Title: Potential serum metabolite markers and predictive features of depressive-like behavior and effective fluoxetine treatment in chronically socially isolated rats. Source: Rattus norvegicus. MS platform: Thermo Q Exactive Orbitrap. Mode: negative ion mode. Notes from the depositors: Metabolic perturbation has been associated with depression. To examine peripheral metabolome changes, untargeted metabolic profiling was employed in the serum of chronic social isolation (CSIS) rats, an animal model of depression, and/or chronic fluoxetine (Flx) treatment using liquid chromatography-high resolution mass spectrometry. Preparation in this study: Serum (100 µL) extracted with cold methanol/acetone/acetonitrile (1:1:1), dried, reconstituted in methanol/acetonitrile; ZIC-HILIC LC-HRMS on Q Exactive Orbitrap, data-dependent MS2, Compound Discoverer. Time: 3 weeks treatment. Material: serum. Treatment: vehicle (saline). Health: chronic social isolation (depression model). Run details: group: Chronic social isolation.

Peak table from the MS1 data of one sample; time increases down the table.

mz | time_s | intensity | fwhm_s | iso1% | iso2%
138.8614 | 403 | 3.8e4 | 36 | - | -
192.0345 | 403 | 3.4e4 | 13 | - | -
754.2939 | 403 | 3.3e4 | 13 | - | -
788.5237 | 403 | 3.2e4 | 16 | - | -
361.1504 | 403 | 3.1e4 | 16 | - | -
137.9063 | 403 | 2.6e4 | 33 | - | -
305.0813 | 403 | 2.4e4 | 10 | - | -
336.1118 | 403 | 2.3e4 | 30 | - | -
186.9153 | 403 | 2.0e4 | 29 | - | -
140.0114 | 403 | 1.9e4 | 29 | - | -
82.9467 | 403 | 1.7e4 | 13 | - | -
89.0067 | 403 | 1.7e4 | 96 | - | -
128.9609 | 403 | 1.5e4 | 36 | - | -
175.0621 | 403 | 1.5e4 | 29 | - | -
197.8086 | 406 | 2.7e5 | 10 | - | -
199.8057 | 406 | 1.5e5 | 10 | - | -
187.8617 | 406 | 1.2e5 | 13 | - | -
808.5500 | 406 | 8.2e4 | 13 | - | -
189.8589 | 406 | 7.9e4 | 13 | - | -
279.0947 | 406 | 7.2e4 | 13 | - | -
247.0828 | 406 | 5.8e4 | 13 | - | -
322.0940 | 406 | 5.0e4 | 26 | - | -
89.0167 | 406 | 4.3e4 | 23 | - | -
141.8691 | 406 | 4.0e4 | 29 | - | -
780.5197 | 406 | 2.6e4 | 10 | - | -
135.0310 | 406 | 2.5e4 | 23 | - | -
183.8987 | 406 | 2.1e4 | 40 | - | -
217.0528 | 406 | 1.8e4 | 40 | - | -
164.0476 | 406 | 1.6e4 | 50 | - | -
94.0055 | 406 | 1.3e4 | 40 | - | -
203.0377 | 410 | 1.2e5 | 17 | - | -
775.5485 | 410 | 9.6e4 | 10 | - | -
326.0881 | 410 | 7.3e4 | 17 | - | -
162.0419 | 410 | 7.3e4 | 10 | - | -
182.9976 | 410 | 5.1e4 | 13 | - | -
314.1012 | 410 | 1.7e4 | 13 | - | -
266.5884 | 410 | 1.7e4 | 17 | - | -
746.5134 | 413 | 2.8e5 | 13 | - | -
778.5762 | 413 | 2.0e5 | 13 | 56 | -
266.0703 | 413 | 1.6e5 | 13 | - | -
776.5597 | 413 | 1.3e5 | 13 | - | -
158.0833 | 413 | 9.2e4 | 23 | - | -
341.1201 | 413 | 9.1e4 | 13 | - | -
238.0759 | 413 | 8.0e4 | 13 | - | -
151.0623 | 413 | 5.6e4 | 13 | - | -
806.6068 | 413 | 5.3e4 | 13 | - | -
142.9832 | 413 | 4.9e4 | 13 | - | -
736.5287 | 413 | 4.8e4 | 10 | - | -
373.0347 | 413 | 4.1e4 | 13 | - | -
219.0322 | 413 | 1.5e4 | 36 | - | -
278.1244 | 416 | 4.0e5 | 20 | 12 | -
722.5137 | 416 | 3.1e5 | 10 | 46 | -
883.5345 | 416 | 2.7e5 | 13 | 55 | -
657.2546 | 416 | 1.5e5 | 13 | 62 | -
871.5348 | 416 | 1.3e5 | 13 | 49 | -
179.0028 | 416 | 1.0e5 | 13 | - | -
445.0777 | 416 | 9.4e4 | 13 | - | -
881.5189 | 416 | 4.3e4 | 10 | - | -
394.1539 | 416 | 2.2e4 | 70 | - | -
234.1350 | 416 | 2.0e4 | 20 | - | -
279.1635 | 416 | 1.8e4 | 26 | - | -
159.8879 | 416 | 1.6e4 | 23 | - | -
303.2329 | 416 | 1.0e4 | 27 | - | -
766.5399 | 420 | 4.2e5 | 13 | 46 | -
214.9745 | 420 | 3.3e5 | 13 | 19 | -
428.9590 | 420 | 2.0e5 | 13 | - | -
268.0376 | 420 | 1.4e5 | 13 | - | -
764.5241 | 420 | 8.2e4 | 30 | 58 | -
162.0570 | 420 | 4.0e4 | 17 | - | -
194.9976 | 420 | 3.6e4 | 13 | - | -
284.1382 | 420 | 1.5e4 | 23 | - | -
89.0220 | 423 | 2.6e5 | 13 | - | -
738.5083 | 423 | 2.5e5 | 17 | 50 | -
752.5599 | 423 | 1.6e5 | 13 | 46 | 15
724.5279 | 423 | 1.5e5 | 13 | 38 | -
509.2883 | 423 | 7.7e4 | 13 | - | -
293.1756 | 423 | 7.2e4 | 46 | 18 | -
780.5904 | 423 | 6.9e4 | 17 | 52 | -
726.5442 | 423 | 4.8e4 | 17 | - | -
698.5136 | 423 | 3.4e4 | 10 | - | -
165.0202 | 423 | 3.2e4 | 13 | - | -
295.0129 | 423 | 2.8e4 | 30 | - | -
401.0838 | 423 | 2.7e4 | 20 | - | -
221.1550 | 423 | 1.2e4 | 23 | - | -
159.1037 | 423 | 9.8e3 | 20 | - | -
204.0519 | 423 | 9.5e3 | 20 | - | -
145.0882 | 423 | 9.0e3 | 33 | - | -
861.5505 | 426 | 4.4e5 | 20 | 44 | 15
483.2726 | 426 | 2.2e5 | 13 | 20 | -
268.9972 | 426 | 9.5e4 | 13 | - | -
873.5130 | 426 | 9.5e4 | 10 | 44 | 16
807.5038 | 426 | 9.5e4 | 13 | 50 | -
549.1611 | 426 | 8.1e4 | 17 | - | -
507.2727 | 426 | 8.0e4 | 13 | - | -
741.5270 | 426 | 7.7e4 | 13 | - | -
700.5291 | 426 | 5.2e4 | 17 | - | -
481.2569 | 426 | 4.3e4 | 13 | - | -
311.0774 | 426 | 4.1e4 | 13 | - | -
847.5348 | 426 | 4.0e4 | 13 | - | -
276.0546 | 426 | 3.8e4 | 13 | - | -
728.5240 | 426 | 3.7e4 | 10 | - | -
124.0086 | 426 | 3.6e4 | 20 | - | -
782.5353 | 426 | 3.5e4 | 20 | - | -
837.5418 | 426 | 2.6e4 | 10 | - | -
808.6226 | 426 | 1.7e4 | 20 | - | -
187.0983 | 426 | 1.7e4 | 222 | - | -
392.1382 | 426 | 1.3e4 | 20 | - | -
139.9041 | 426 | 8.0e3 | 17 | - | -
129.0401 | 426 | 8.0e3 | 20 | - | -
263.0230 | 430 | 2.3e5 | 13 | - | -
199.9974 | 430 | 1.5e5 | 13 | - | -
246.1096 | 430 | 1.5e5 | 13 | - | -
187.0427 | 430 | 1.5e5 | 33 | - | -
762.5088 | 430 | 1.0e5 | 20 | 38 | -
294.0653 | 430 | 6.1e4 | 13 | - | -
702.5447 | 430 | 5.9e4 | 10 | - | -
728.5604 | 430 | 5.7e4 | 13 | 49 | -
756.5917 | 430 | 3.7e4 | 20 | - | -
165.9069 | 430 | 3.4e4 | 23 | - | -
318.0205 | 430 | 3.2e4 | 20 | - | -
299.0771 | 430 | 3.1e4 | 20 | - | -
754.5041 | 430 | 2.2e4 | 17 | - | -
171.9480 | 430 | 2.0e4 | 26 | - | -
160.0448 | 430 | 1.5e4 | 46 | - | -
194.0828 | 430 | 1.3e4 | 46 | - | -
110.0261 | 430 | 1.3e4 | 36 | - | -
166.0518 | 430 | 1.1e4 | 37 | - | -
112.9870 | 433 | 4.2e5 | 23 | - | -
129.0570 | 433 | 3.2e5 | 43 | - | -
275.0231 | 433 | 1.6e5 | 10 | - | -
277.1556 | 433 | 1.6e5 | 13 | - | -
195.0516 | 433 | 5.8e4 | 26 | - | -
169.0185 | 433 | 5.3e4 | 10 | - | -
138.0320 | 433 | 4.3e4 | 43 | - | -
328.0885 | 433 | 4.2e4 | 20 | - | -
283.0783 | 433 | 3.4e4 | 26 | - | -
849.5123 | 433 | 2.4e4 | 13 | - | -
103.0047 | 433 | 2.1e4 | 26 | - | -
109.0420 | 433 | 1.1e4 | 26 | - | -
150.9926 | 433 | 9.6e3 | 30 | - | -
149.0254 | 433 | 9.3e3 | 40 | - | -
191.1086 | 433 | 7.5e3 | 30 | - | -
133.0155 | 436 | 4.9e5 | 30 | 5 | -
103.0411 | 436 | 4.3e5 | 40 | - | -
310.0965 | 436 | 3.1e5 | 20 | 11 | -
265.0928 | 436 | 2.9e5 | 23 | 9 | -
207.0515 | 436 | 2.5e5 | 66 | - | -
248.0801 | 436 | 2.2e5 | 16 | 24 | -
249.0075 | 436 | 1.3e5 | 13 | - | -
497.1673 | 436 | 1.2e5 | 16 | 35 | -
373.0921 | 436 | 5.3e4 | 10 | - | -
690.5080 | 436 | 4.7e4 | 13 | - | -
316.1101 | 436 | 4.2e4 | 13 | - | -
160.8979 | 436 | 3.9e4 | 30 | - | -
332.0445 | 436 | 3.8e4 | 16 | - | -
137.0368 | 436 | 2.7e4 | 33 | - | -
255.0883 | 436 | 2.6e4 | 23 | - | -
248.9220 | 436 | 2.6e4 | 23 | - | -
189.9323 | 436 | 2.1e4 | 30 | - | -
256.0595 | 436 | 2.1e4 | 23 | - | -
206.0674 | 436 | 1.6e4 | 16 | - | -
212.0418 | 436 | 1.4e4 | 23 | - | -
247.0634 | 436 | 1.2e4 | 20 | - | -
220.9842 | 440 | 4.3e5 | 13 | 21 | -
94.9816 | 440 | 3.5e5 | 13 | - | -
86.0001 | 440 | 2.5e5 | 66 | - | -
119.0362 | 440 | 2.3e5 | 20 | - | -
75.0089 | 440 | 1.9e5 | 16 | - | -
264.0547 | 440 | 1.7e5 | 20 | 10 | -
768.5545 | 440 | 1.0e5 | 13 | 60 | 18
71.0139 | 440 | 1.0e5 | 76 | - | -
215.0334 | 440 | 7.9e4 | 26 | - | -
457.0267 | 440 | 6.6e4 | 13 | - | -
794.5705 | 440 | 3.7e4 | 30 | 42 | -
201.8028 | 440 | 3.4e4 | 20 | - | -
241.0725 | 440 | 3.3e4 | 16 | - | -
115.0221 | 440 | 2.9e4 | 30 | - | -
796.5851 | 440 | 2.8e4 | 13 | - | -
173.4943 | 440 | 2.8e4 | 13 | - | -
324.1122 | 440 | 2.5e4 | 30 | - | -
217.0301 | 440 | 2.3e4 | 26 | - | -
175.0732 | 440 | 2.2e4 | 20 | - | -
483.1518 | 440 | 2.0e4 | 13 | - | -
85.0299 | 440 | 1.4e4 | 23 | - | -
99.0461 | 440 | 1.4e4 | 30 | - | -
132.0678 | 440 | 1.3e4 | 30 | - | -
102.9580 | 440 | 1.3e4 | 23 | - | -
69.0094 | 440 | 1.3e4 | 23 | - | -
146.9670 | 440 | 1.2e4 | 16 | - | -
780.5551 | 440 | 8.9e3 | 23 | - | -
132.0315 | 440 | 7.9e3 | 20 | - | -
186.9153 | 440 | 7.8e3 | 16 | - | -
134.8662 | 443 | 3.9e5 | 43 | - | -
197.8085 | 443 | 2.8e5 | 16 | - | -
377.0699 | 443 | 2.3e5 | 13 | - | -
195.8114 | 443 | 2.2e5 | 16 | - | -
228.0102 | 443 | 1.6e5 | 16 | - | -
155.8753 | 443 | 1.5e5 | 30 | - | -
243.1713 | 443 | 1.3e5 | 13 | - | -
199.8056 | 443 | 1.1e5 | 20 | - | -
187.8617 | 443 | 9.6e4 | 20 | - | -
164.8370 | 443 | 7.2e4 | 20 | - | -
242.0521 | 443 | 6.4e4 | 30 | - | -
189.8588 | 443 | 5.5e4 | 20 | - | -
257.8192 | 443 | 3.2e4 | 16 | - | -
141.8691 | 443 | 3.0e4 | 23 | - | -
143.8662 | 443 | 2.6e4 | 20 | - | -
214.8806 | 443 | 1.5e4 | 13 | - | -
193.8161 | 443 | 1.4e4 | 13 | - | -
277.0733 | 443 | 1.2e4 | 13 | - | -
226.0654 | 443 | 1.1e4 | 30 | - | -
121.0421 | 443 | 1.0e4 | 16 | - | -
162.8403 | 446 | 2.1e5 | 26 | - | -
231.9319 | 446 | 1.7e5 | 106 | - | -
222.0810 | 446 | 1.0e5 | 13 | - | -
347.0376 | 446 | 8.3e4 | 13 | - | -
831.5021 | 446 | 4.1e4 | 16 | - | -
255.8222 | 446 | 3.8e4 | 20 | - | -
185.0132 | 446 | 2.7e4 | 20 | - | -
127.0162 | 446 | 1.9e4 | 33 | - | -
144.9605 | 446 | 1.7e4 | 26 | - | -
364.1073 | 446 | 1.7e4 | 30 | - | -
205.9971 | 449 | 3.3e5 | 13 | 19 | -
199.9974 | 449 | 2.8e5 | 17 | 15 | -
178.8161 | 449 | 2.6e5 | 10 | - | -
176.8182 | 449 | 1.7e5 | 10 | - | -
78.9186 | 449 | 1.5e5 | 10 | - | -
418.0272 | 449 | 1.5e5 | 13 | - | -
430.0271 | 449 | 1.5e5 | 13 | - | -
144.0313 | 449 | 1.2e5 | 17 | - | -
288.6196 | 449 | 1.1e5 | 20 | 24 | -
413.0004 | 449 | 9.0e4 | 13 | - | -
194.9975 | 449 | 8.8e4 | 13 | - | -
401.0004 | 449 | 8.6e4 | 13 | - | -
321.0436 | 449 | 6.0e4 | 17 | - | -
611.7476 | 449 | 5.9e4 | 13 | - | -
808.5138 | 449 | 5.3e4 | 13 | 73 | -
287.6116 | 449 | 5.1e4 | 13 | - | -
782.4988 | 449 | 4.9e4 | 10 | - | -
188.0936 | 449 | 4.3e4 | 10 | - | -
354.1194 | 449 | 4.2e4 | 13 | - | -
127.0889 | 449 | 4.2e4 | 13 | - | -
162.8950 | 449 | 4.1e4 | 26 | - | -
186.0464 | 449 | 3.4e4 | 63 | - | -
144.1041 | 449 | 3.4e4 | 20 | - | -
481.2360 | 449 | 3.4e4 | 13 | - | -
79.9569 | 449 | 3.3e4 | 20 | - | -
206.9955 | 449 | 2.7e4 | 20 | - | -
215.0026 | 449 | 2.7e4 | 26 | - | -
188.9500 | 449 | 2.1e4 | 26 | - | -
204.0519 | 449 | 1.9e4 | 13 | - | -
229.9528 | 449 | 1.8e4 | 20 | - | -
649.2585 | 449 | 1.7e4 | 13 | - | -
102.9499 | 449 | 1.5e4 | 23 | - | -
206.9769 | 453 | 5.0e5 | 13 | 21 | -
333.0075 | 453 | 3.6e5 | 13 | - | -
252.0430 | 453 | 3.4e5 | 13 | - | -
786.5295 | 453 | 9.1e4 | 13 | 40 | -
435.1003 | 453 | 8.8e4 | 13 | - | -
788.5446 | 453 | 8.2e4 | 16 | 36 | -
253.0512 | 453 | 7.3e4 | 13 | - | -
434.9461 | 453 | 4.5e4 | 13 | - | -
156.0677 | 453 | 1.7e4 | 50 | - | -
151.0622 | 456 | 4.9e5 | 13 | - | -
333.6528 | 456 | 4.2e5 | 16 | - | -
327.6596 | 456 | 2.8e5 | 16 | - | -
480.1367 | 456 | 2.6e5 | 10 | - | -
252.0548 | 456 | 2.4e5 | 10 | - | -
201.8224 | 456 | 9.9e4 | 23 | - | -
435.2525 | 456 | 9.0e4 | 20 | - | -
257.0781 | 456 | 7.5e4 | 13 | - | -
294.0654 | 456 | 7.2e4 | 10 | - | -
335.6503 | 456 | 7.2e4 | 10 | - | -
288.9750 | 456 | 6.2e4 | 20 | - | -
184.9461 | 456 | 4.9e4 | 16 | - | -
437.2676 | 456 | 3.5e4 | 13 | - | -
152.9954 | 456 | 2.8e4 | 20 | - | -
164.0727 | 456 | 2.4e4 | 23 | - | -
369.0826 | 459 | 1.4e5 | 13 | - | -
409.2360 | 459 | 1.4e5 | 23 | 17 | -
277.7578 | 459 | 1.1e5 | 16 | - | -
178.8450 | 459 | 7.5e4 | 16 | - | -
275.7599 | 459 | 5.2e4 | 16 | - | -
286.9771 | 459 | 5.1e4 | 16 | - | -
473.2310 | 459 | 3.8e4 | 30 | - | -
253.0017 | 459 | 3.5e4 | 13 | - | -
337.0387 | 459 | 3.2e4 | 26 | - | -
407.2204 | 459 | 2.4e4 | 20 | - | -
236.0568 | 459 | 1.6e4 | 26 | - | -
182.8256 | 463 | 5.1e5 | 13 | - | -
391.6664 | 463 | 5.0e5 | 13 | - | -
379.6006 | 463 | 4.6e5 | 16 | - | -
180.8279 | 463 | 3.3e5 | 13 | - | -
537.1620 | 463 | 3.3e5 | 16 | 26 | 91
126.9236 | 463 | 3.2e5 | 13 | - | -
513.1619 | 463 | 2.9e5 | 13 | - | -
124.9256 | 463 | 2.8e5 | 13 | - | -
184.8236 | 463 | 2.7e5 | 13 | - | -
515.1597 | 463 | 2.5e5 | 13 | - | -
347.0168 | 463 | 1.9e5 | 17 | - | -
226.7614 | 463 | 1.8e5 | 23 | - | -
80.9194 | 463 | 1.7e5 | 13 | - | -
345.0190 | 463 | 1.7e5 | 20 | - | -
304.6802 | 463 | 1.5e5 | 16 | - | -
290.6952 | 463 | 1.4e5 | 16 | - | -
302.6819 | 463 | 1.3e5 | 16 | - | -
306.6780 | 463 | 1.1e5 | 16 | - | -
303.6811 | 463 | 9.0e4 | 16 | - | -
392.0206 | 463 | 8.9e4 | 16 | - | -
390.0229 | 463 | 8.7e4 | 16 | - | -
489.1619 | 463 | 8.3e4 | 13 | - | -
80.9366 | 463 | 7.4e4 | 13 | - | -
89.0156 | 463 | 7.4e4 | 26 | - | -
347.7163 | 463 | 6.6e4 | 13 | - | -
89.0339 | 463 | 6.1e4 | 40 | - | -
249.0074 | 463 | 5.5e4 | 10 | - | -
267.8501 | 463 | 5.4e4 | 16 | - | -
305.6793 | 463 | 5.3e4 | 16 | - | -
265.8521 | 463 | 5.2e4 | 16 | - | -
372.0665 | 463 | 4.8e4 | 13 | - | -
279.7557 | 463 | 4.6e4 | 16 | - | -
224.8495 | 463 | 3.6e4 | 16 | - | -
146.9074 | 463 | 3.5e4 | 16 | - | -
369.6134 | 463 | 3.3e4 | 13 | - | -
374.0645 | 463 | 3.2e4 | 16 | - | -
69.0094 | 463 | 1.1e4 | 16 | - | -
103.0411 | 466 | 4.9e5 | 30 | - | -
92.0351 | 466 | 4.7e5 | 36 | - | -
220.7672 | 466 | 4.5e5 | 26 | - | -
261.0073 | 466 | 3.8e5 | 13 | - | -
258.9821 | 466 | 2.4e5 | 23 | 6 | 94
387.6708 | 466 | 2.0e5 | 13 | - | -
553.1019 | 466 | 1.7e5 | 13 | - | -
78.9223 | 466 | 1.1e5 | 13 | - | -
345.7188 | 466 | 1.0e5 | 13 | - | -
180.8429 | 466 | 9.8e4 | 16 | - | -
89.0476 | 466 | 8.3e4 | 26 | - | -
308.6759 | 466 | 5.4e4 | 16 | - | -
226.8476 | 466 | 4.1e4 | 13 | - | -
148.9052 | 466 | 3.7e4 | 13 | - | -
100.0049 | 466 | 3.0e4 | 43 | - | -
89.0146 | 466 | 2.9e4 | 50 | - | -
113.0006 | 466 | 2.7e4 | 80 | - | -
199.0730 | 466 | 2.5e4 | 26 | - | -
89.0425 | 466 | 2.3e4 | 56 | - | -
319.2277 | 466 | 2.0e4 | 56 | - | -
111.0102 | 466 | 1.9e4 | 33 | - | -
121.0056 | 466 | 1.6e4 | 66 | - | -
287.0078 | 469 | 4.8e5 | 13 | - | -
206.7896 | 469 | 1.7e5 | 16 | - | -
173.0099 | 469 | 1.4e5 | 20 | - | -
178.0187 | 469 | 8.7e4 | 10 | - | -
199.8243 | 469 | 5.7e4 | 30 | - | -
417.9970 | 469 | 5.6e4 | 17 | - | -
415.9986 | 469 | 4.9e4 | 13 | - | -
193.0359 | 469 | 4.7e4 | 23 | - | -
434.0221 | 469 | 4.1e4 | 17 | - | -
366.1227 | 469 | 3.6e4 | 33 | - | -
250.0392 | 469 | 2.4e4 | 20 | - | -
203.8201 | 469 | 2.2e4 | 20 | - | -
168.9821 | 469 | 1.9e4 | 27 | - | -
304.0132 | 473 | 4.6e5 | 17 | 6 | -
170.9978 | 473 | 4.3e5 | 13 | - | -
75.0089 | 473 | 2.1e5 | 33 | - | -
187.0386 | 473 | 1.8e5 | 20 | - | -
207.9947 | 473 | 1.7e5 | 23 | 18 | -
189.0357 | 473 | 5.4e4 | 16 | - | -
416.9956 | 473 | 4.8e4 | 23 | - | -
126.0209 | 473 | 3.9e4 | 40 | - | -
221.0128 | 473 | 3.7e4 | 50 | - | -
167.0029 | 473 | 3.1e4 | 23 | - | -
209.8564 | 473 | 2.8e4 | 26 | - | -
144.9245 | 473 | 1.9e4 | 37 | - | -
94.0055 | 473 | 1.6e4 | 23 | - | -
89.0278 | 476 | 3.5e5 | 33 | - | -
526.2939 | 476 | 3.5e5 | 13 | - | -
528.3095 | 476 | 3.4e5 | 13 | - | -
176.8181 | 476 | 2.9e5 | 17 | - | -
180.8139 | 476 | 2.2e5 | 17 | - | -
255.0804 | 476 | 1.3e5 | 10 | - | -
160.0414 | 476 | 9.7e4 | 13 | - | -
94.9816 | 476 | 6.3e4 | 17 | - | -
122.9772 | 476 | 4.4e4 | 17 | - | -
103.0047 | 476 | 2.2e4 | 30 | - | -
325.1842 | 476 | 2.1e4 | 20 | - | -
115.0221 | 476 | 1.6e4 | 27 | - | -
504.3093 | 479 | 4.3e5 | 13 | 31 | -
135.0311 | 479 | 3.1e5 | 10 | - | -
506.3250 | 479 | 3.0e5 | 13 | - | -
494.3250 | 479 | 2.7e5 | 13 | 30 | -
262.1296 | 479 | 1.1e5 | 13 | - | -
508.3407 | 479 | 1.0e5 | 20 | - | -
188.0936 | 479 | 8.4e4 | 13 | - | -
283.2636 | 479 | 8.4e4 | 13 | - | -
230.9971 | 479 | 8.1e4 | 23 | - | -
144.1041 | 479 | 7.2e4 | 13 | - | -
313.0929 | 479 | 5.4e4 | 20 | - | -
73.0296 | 479 | 5.4e4 | 17 | - | -
151.0411 | 479 | 3.9e4 | 33 | - | -
548.2969 | 479 | 3.7e4 | 24 | - | -
